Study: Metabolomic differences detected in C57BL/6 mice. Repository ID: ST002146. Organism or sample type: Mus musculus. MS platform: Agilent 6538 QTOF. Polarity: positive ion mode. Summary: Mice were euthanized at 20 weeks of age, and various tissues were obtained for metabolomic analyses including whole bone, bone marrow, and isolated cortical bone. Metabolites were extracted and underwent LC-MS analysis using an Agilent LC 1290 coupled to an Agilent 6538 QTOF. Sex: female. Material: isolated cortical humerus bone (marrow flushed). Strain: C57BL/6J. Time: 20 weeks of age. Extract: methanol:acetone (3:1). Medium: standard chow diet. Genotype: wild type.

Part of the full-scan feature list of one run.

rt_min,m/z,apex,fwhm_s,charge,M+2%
22.41,699.792,1.4e3,29,-,-
22.43,557.874,2.2e3,23,-,-
22.43,333.150,1.6e3,10,-,-
22.43,463.296,1.3e3,30,-,-
22.46,199.125,2.1e3,15,-,-
22.46,273.160,1.9e3,56,-,-
22.46,298.965,1.4e3,10,-,-
22.48,284.907,3.5e3,86,-,-
22.48,289.119,3.1e3,15,-,-
22.48,421.896,1.8e3,14,-,-
22.50,305.154,6.2e3,29,-,-
22.50,175.118,2.3e3,8,-,-
22.53,399.305,1.7e3,86,-,-
22.53,163.130,1.7e3,18,-,-
22.53,240.230,1.6e3,16,-,-
22.53,203.061,1.4e3,42,-,-
22.55,420.882,6.9e3,12,-,-
22.55,213.144,2.4e3,41,-,-
22.55,369.880,2.0e3,40,-,-
22.55,298.340,1.8e3,50,-,-
22.55,298.022,1.5e3,15,-,-
22.55,548.826,1.5e3,15,-,-
22.55,315.181,1.5e3,22,-,-
22.55,615.828,1.4e3,22,-,-
22.55,462.870,1.3e3,22,-,-
22.55,507.324,1.3e3,31,-,-
22.57,213.139,2.8e3,48,-,-
22.57,828.792,2.7e3,15,-,-
22.57,252.871,2.4e3,30,-,-
22.57,709.819,2.3e3,12,-,-
22.57,776.800,1.4e3,11,-,-
22.59,522.586,2.8e3,33,-,-
22.59,480.834,1.8e3,25,-,-
22.62,368.417,2.5e3,33,-,-
22.62,146.978,2.4e3,26,-,-
22.62,964.770,2.2e3,14,-,-
22.64,175.030,2.1e3,10,-,-
22.64,332.325,1.9e3,50,-,-
22.64,342.862,1.7e3,82,-,-
22.64,631.802,1.6e3,14,-,-
